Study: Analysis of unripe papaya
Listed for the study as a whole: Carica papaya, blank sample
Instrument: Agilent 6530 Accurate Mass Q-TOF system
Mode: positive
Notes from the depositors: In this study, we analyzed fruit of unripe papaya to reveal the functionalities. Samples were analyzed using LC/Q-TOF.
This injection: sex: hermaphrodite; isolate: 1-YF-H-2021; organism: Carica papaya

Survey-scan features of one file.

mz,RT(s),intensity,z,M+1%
104.070,119,3.7e3,-,-
328.104,119,2.4e3,-,-
762.244,119,2.4e3,2,76
164.072,119,2.3e3,-,-
606.190,119,2.0e3,-,-
218.063,119,1.7e3,-,-
740.161,119,1.5e3,-,-
561.142,119,1.5e3,-,-
294.116,119,1.5e3,-,-
433.170,120,3.7e3,-,-
418.153,120,1.7e3,-,-
709.204,120,1.7e3,-,-
203.089,120,1.4e3,-,-
314.105,120,1.4e3,-,-
191.099,120,3.1e3,-,-
652.225,120,2.2e3,1,27
247.088,120,1.9e3,-,-
324.123,120,1.5e3,-,-
397.043,120,1.3e3,-,-
222.098,120,1.2e3,-,-
637.224,120,3.5e3,1,45
253.094,120,2.1e3,-,-
601.203,120,1.9e3,-,-
544.175,120,1.8e3,-,-
523.201,120,1.6e3,-,-
176.050,120,1.5e3,-,-
98.984,120,1.5e3,-,-
115.038,120,3.3e3,-,-
192.555,120,2.6e3,-,-
355.607,120,2.2e3,-,-
118.083,120,1.9e3,-,-
363.609,120,1.4e3,-,-
186.075,121,2.7e3,-,-
698.221,121,2.2e3,-,-
883.252,121,1.8e3,1,51
519.176,121,1.8e3,-,-
396.033,121,1.5e3,-,-
203.094,121,1.4e3,-,-
273.210,121,1.4e3,-,-
370.582,121,2.1e3,-,-
745.207,121,1.8e3,2,67
179.054,121,1.6e3,-,-
241.070,121,1.6e3,-,-
916.263,121,1.4e3,2,87
293.088,121,1.4e3,-,-
838.126,121,1.4e3,-,-
109.028,121,2.7e3,-,-
247.081,121,2.0e3,-,-
339.132,121,1.2e3,-,-
362.596,121,3.6e3,-,-
837.133,121,3.5e3,-,-
543.130,121,3.4e3,-,-
385.088,121,2.8e3,-,-
807.179,121,2.6e3,-,-
875.265,121,2.4e3,2,78
187.105,121,2.2e3,-,-
415.052,121,2.1e3,-,-
605.198,121,1.8e3,-,-
218.104,121,1.7e3,-,-
384.087,121,1.6e3,-,-
225.015,121,1.5e3,-,-
883.753,121,1.4e3,2,59
143.018,122,2.4e3,-,-
713.701,122,1.5e3,-,-
55.018,122,1.4e3,-,-
229.072,122,1.2e3,-,-
371.096,122,3.6e3,-,-
181.085,122,2.7e3,-,-
168.063,122,2.6e3,-,-
545.148,122,2.0e3,-,-
868.777,122,1.5e3,-,-
220.107,122,1.5e3,-,-
716.193,122,1.2e3,-,-
203.048,122,3.9e3,-,-
176.009,122,3.3e3,-,-
607.198,122,1.6e3,-,-
290.574,122,1.2e3,-,-
219.091,122,1.8e3,-,-
366.103,122,1.4e3,-,-
527.163,122,1.3e3,-,-
410.051,122,1.2e3,-,-
144.064,123,3.4e3,-,-
193.056,123,2.5e3,-,-
73.029,123,1.8e3,-,-
272.085,123,3.9e3,-,-
245.052,123,1.6e3,-,-
61.039,123,1.3e3,-,-
363.111,123,3.9e3,-,-
281.572,123,2.8e3,-,-
837.214,123,1.9e3,1,45
203.092,123,1.6e3,-,-
839.228,123,1.6e3,-,-
277.002,123,1.3e3,-,-
369.081,123,1.3e3,-,-
149.056,123,2.4e3,-,-
577.104,123,2.1e3,-,-
146.115,123,1.8e3,-,-
289.558,123,1.5e3,-,-
113.077,124,1.5e3,-,-
620.202,124,1.5e3,-,-
308.104,124,1.4e3,-,-
624.230,124,1.4e3,-,-
511.113,124,1.9e3,-,-
71.068,124,1.8e3,-,-
260.193,124,1.4e3,-,-
135.082,124,2.9e3,-,-
155.019,124,2.3e3,-,-
184.060,124,2.3e3,-,-
397.040,124,1.9e3,-,-
647.247,124,1.4e3,-,-
234.990,124,1.3e3,-,-
191.038,124,3.1e3,-,-
176.011,124,2.7e3,-,-
539.188,124,2.5e3,1,45
260.108,125,3.0e3,-,-
158.081,125,1.7e3,-,-
481.077,125,1.3e3,-,-
216.978,125,1.3e3,-,-
143.022,125,3.0e3,-,-
371.091,125,1.9e3,-,-
280.993,125,1.4e3,-,-
420.127,125,1.3e3,-,-
176.214,125,2.2e3,-,-
495.017,125,2.0e3,-,-
157.095,125,2.0e3,-,-
385.091,125,1.6e3,-,-
839.239,125,1.5e3,-,-
156.032,125,1.5e3,-,-
647.242,125,1.4e3,1,41
571.134,125,1.4e3,-,-
339.085,125,1.4e3,-,-
443.046,125,1.2e3,-,-
349.073,125,1.2e3,-,-
513.118,126,2.1e3,-,-
607.207,126,1.9e3,-,-
222.094,126,1.5e3,-,-
501.126,126,1.2e3,-,-
411.095,126,3.7e3,-,-
649.259,126,3.2e3,-,-
487.198,126,1.9e3,-,-
621.223,126,1.4e3,-,-
497.137,126,1.4e3,-,-
457.147,126,1.3e3,-,-
349.205,126,3.8e3,1,23
260.112,126,2.7e3,-,-
182.096,126,1.5e3,-,-
303.061,126,1.5e3,-,-
190.140,126,1.2e3,-,-
213.061,126,3.0e3,-,-
425.170,126,2.6e3,-,-
301.013,126,1.6e3,-,-
244.091,127,3.9e3,-,-
291.119,127,1.5e3,-,-
114.090,127,1.5e3,-,-
129.058,127,3.0e3,-,-
155.017,127,1.8e3,-,-
253.115,127,1.6e3,-,-
288.086,128,1.6e3,-,-
226.075,128,1.3e3,-,-
161.038,128,2.4e3,-,-
265.025,128,2.1e3,-,-
558.199,128,1.8e3,-,-
113.963,128,1.5e3,-,-
323.118,128,1.4e3,-,-
203.039,128,1.4e3,-,-
339.156,128,1.3e3,-,-
215.049,128,1.8e3,-,-
330.136,128,1.6e3,-,-
413.102,128,1.4e3,-,-
349.061,128,1.4e3,-,-
599.270,128,1.4e3,-,-
125.021,128,1.2e3,-,-
277.111,129,3.9e3,-,-
205.042,129,2.0e3,-,-
621.215,129,1.5e3,-,-
142.048,129,1.4e3,-,-
124.038,129,3.0e3,-,-
257.078,129,1.6e3,-,-
506.167,129,3.7e3,1,23
228.106,129,1.7e3,-,-
323.112,129,1.4e3,-,-
295.109,129,3.9e3,-,-
203.103,129,1.8e3,-,-
279.055,129,1.4e3,-,-
314.103,129,1.4e3,-,-
267.122,129,1.3e3,-,-
575.155,129,1.3e3,-,-
269.111,130,1.5e3,-,-
151.076,130,1.5e3,-,-
413.109,130,1.3e3,-,-
144.062,130,1.2e3,-,-
408.096,130,1.2e3,-,-
129.018,130,2.1e3,-,-
527.090,130,1.3e3,-,-
206.100,130,1.2e3,-,-
307.144,130,2.8e3,-,-
146.077,130,1.3e3,-,-
129.054,130,3.9e3,-,-
87.051,130,2.8e3,-,-
394.177,130,1.7e3,-,-
439.164,130,1.7e3,-,-
233.050,130,1.3e3,-,-
119.017,131,2.7e3,-,-
225.069,131,1.7e3,-,-
184.062,131,1.4e3,-,-
117.065,131,1.4e3,-,-
157.025,131,1.6e3,-,-
149.954,131,1.4e3,-,-
228.108,131,1.4e3,-,-
157.023,131,1.4e3,-,-
182.984,131,1.2e3,-,-
128.070,131,2.9e3,-,-
274.184,131,1.8e3,-,-
438.168,132,3.8e3,-,-
97.968,132,2.2e3,-,-
269.109,132,1.5e3,-,-
161.977,132,1.2e3,-,-
288.200,132,2.7e3,-,-
146.046,132,1.6e3,-,-
243.089,132,1.4e3,-,-
411.099,132,1.2e3,-,-
277.107,132,2.8e3,-,-
111.009,132,1.5e3,-,-
280.996,132,1.3e3,-,-
205.116,133,3.8e3,-,-
212.110,133,3.7e3,-,-
115.038,133,2.0e3,-,-
265.021,133,2.0e3,-,-
310.129,133,1.7e3,-,-
411.090,133,1.4e3,-,-
190.051,133,1.4e3,-,-
217.117,133,3.6e3,-,-
232.120,133,2.7e3,-,-
131.052,133,1.9e3,-,-
112.005,133,1.5e3,-,-
261.042,133,1.2e3,-,-
109.029,133,1.2e3,-,-
301.025,133,1.5e3,-,-
164.072,133,1.4e3,-,-
187.106,134,3.3e3,1,21
168.051,134,2.1e3,-,-
112.039,134,1.9e3,-,-
161.978,134,1.5e3,-,-
248.116,134,1.4e3,-,-
123.011,134,1.7e3,-,-
298.096,134,1.4e3,-,-
158.966,134,3.8e3,-,-
367.167,134,3.1e3,-,-
161.040,134,4.0e3,-,-
179.053,134,1.5e3,-,-
153.040,134,1.3e3,-,-
277.105,135,1.9e3,-,-
122.963,135,1.7e3,-,-
245.107,135,1.6e3,-,-
233.049,135,2.1e3,-,-
211.079,135,1.7e3,-,-
191.037,135,1.2e3,-,-
125.986,135,1.9e3,-,-
301.113,135,1.9e3,-,-
149.951,135,1.6e3,-,-
300.125,135,1.6e3,-,-
182.980,135,1.4e3,-,-
151.034,135,3.2e3,-,-
189.121,136,3.3e3,-,-
287.027,136,2.0e3,-,-
325.109,136,1.9e3,-,-
84.959,136,1.7e3,-,-
130.965,136,1.4e3,-,-
232.042,136,3.8e3,-,-
314.106,136,1.9e3,-,-
119.032,136,1.8e3,-,-
287.109,136,1.7e3,-,-
241.074,136,1.5e3,-,-
291.127,136,3.8e3,-,-
203.099,137,1.6e3,-,-
111.014,137,1.3e3,-,-
250.070,137,3.1e3,-,-
126.054,137,3.0e3,-,-
161.044,137,2.2e3,-,-
139.053,137,2.2e3,-,-
182.993,137,1.2e3,-,-
504.109,137,2.0e3,-,-
391.069,137,1.5e3,-,-
128.034,137,3.6e3,-,-
246.142,137,3.6e3,-,-
408.192,137,3.5e3,-,-
143.033,137,1.8e3,-,-
199.022,137,1.6e3,-,-
241.079,137,1.6e3,-,-
269.113,137,1.4e3,-,-
258.105,137,1.2e3,-,-
203.011,138,3.2e3,-,-
198.101,138,2.4e3,-,-
113.023,138,1.3e3,-,-
499.111,138,1.2e3,-,-
333.028,138,2.0e3,-,-
408.098,138,1.9e3,-,-
366.150,138,1.2e3,-,-
284.096,138,1.2e3,-,-
205.031,138,3.1e3,-,-
175.016,138,2.7e3,-,-
234.128,138,2.5e3,-,-
290.131,138,1.7e3,-,-
161.051,138,1.6e3,-,-
231.130,138,1.5e3,-,-
129.019,138,3.3e3,-,-
503.117,138,2.9e3,-,-
168.063,138,2.1e3,-,-
305.139,138,2.0e3,-,-
392.161,138,2.0e3,-,-
250.015,138,1.8e3,-,-
419.076,138,1.7e3,-,-
218.031,138,1.6e3,-,-
368.158,138,1.4e3,-,-
325.114,138,1.4e3,-,-
113.019,138,1.4e3,-,-
216.625,138,1.3e3,-,-
167.020,139,2.8e3,-,-
198.095,139,2.8e3,-,-
294.116,139,2.8e3,-,-
173.091,139,2.3e3,-,-
144.099,139,2.3e3,-,-
340.121,139,2.1e3,-,-
55.055,139,1.6e3,-,-
246.063,139,1.5e3,-,-
613.154,139,1.4e3,-,-
664.160,139,1.3e3,-,-
291.123,139,3.6e3,-,-
364.193,139,3.5e3,-,-
380.160,139,2.3e3,-,-
143.078,139,2.3e3,-,-
192.050,139,2.2e3,-,-
304.150,139,1.7e3,-,-
369.010,139,1.7e3,-,-
206.047,139,1.6e3,-,-
365.170,139,1.3e3,-,-
166.009,139,1.2e3,-,-
250.125,139,3.9e3,-,-
233.100,139,3.5e3,-,-
380.164,139,2.2e3,-,-
275.121,139,2.0e3,-,-
217.018,139,1.5e3,-,-
278.117,139,1.5e3,-,-
222.061,139,1.3e3,-,-
201.129,139,3.0e3,-,-
95.012,139,2.4e3,-,-
228.049,139,2.3e3,-,-
467.049,139,2.1e3,-,-
304.146,139,1.9e3,-,-
265.100,140,1.9e3,-,-
273.009,140,1.8e3,-,-
147.019,140,1.7e3,-,-
314.096,140,1.4e3,-,-
232.039,140,1.3e3,-,-
356.153,140,3.4e3,-,-
337.059,140,3.2e3,-,-
395.158,140,1.9e3,-,-
187.105,140,1.2e3,-,-
295.115,140,2.3e3,-,-
89.023,140,2.3e3,-,-
383.167,140,1.6e3,-,-
82.014,140,1.2e3,-,-
189.083,140,2.3e3,-,-
172.096,140,1.9e3,-,-
237.967,140,1.8e3,-,-
146.514,140,1.7e3,-,-
229.020,140,1.3e3,-,-
172.093,141,2.3e3,-,-
176.107,141,2.0e3,-,-
134.072,141,1.6e3,-,-
325.110,141,1.4e3,-,-
389.990,141,1.3e3,-,-
178.038,141,1.3e3,-,-
86.993,141,1.2e3,-,-
131.048,141,2.2e3,-,-
124.013,141,2.1e3,-,-
323.973,141,1.8e3,-,-
270.975,141,1.5e3,-,-
207.051,141,1.4e3,-,-
110.995,141,1.3e3,-,-
343.133,141,1.2e3,-,-
224.079,142,3.2e3,-,-
263.016,142,2.2e3,-,-
427.038,142,1.9e3,-,-
294.017,142,1.7e3,-,-
471.080,142,1.4e3,-,-
203.045,142,1.4e3,-,-
147.016,142,2.0e3,-,-
369.008,142,1.9e3,-,-
146.516,142,1.4e3,-,-
273.005,142,2.1e3,-,-
143.035,142,1.7e3,-,-
153.025,142,1.3e3,-,-
203.007,142,3.0e3,-,-
319.969,142,1.4e3,-,-
148.072,143,3.7e3,-,-
404.975,143,1.7e3,-,-
224.008,143,1.3e3,-,-
189.080,143,1.3e3,-,-
324.968,144,2.3e3,-,-
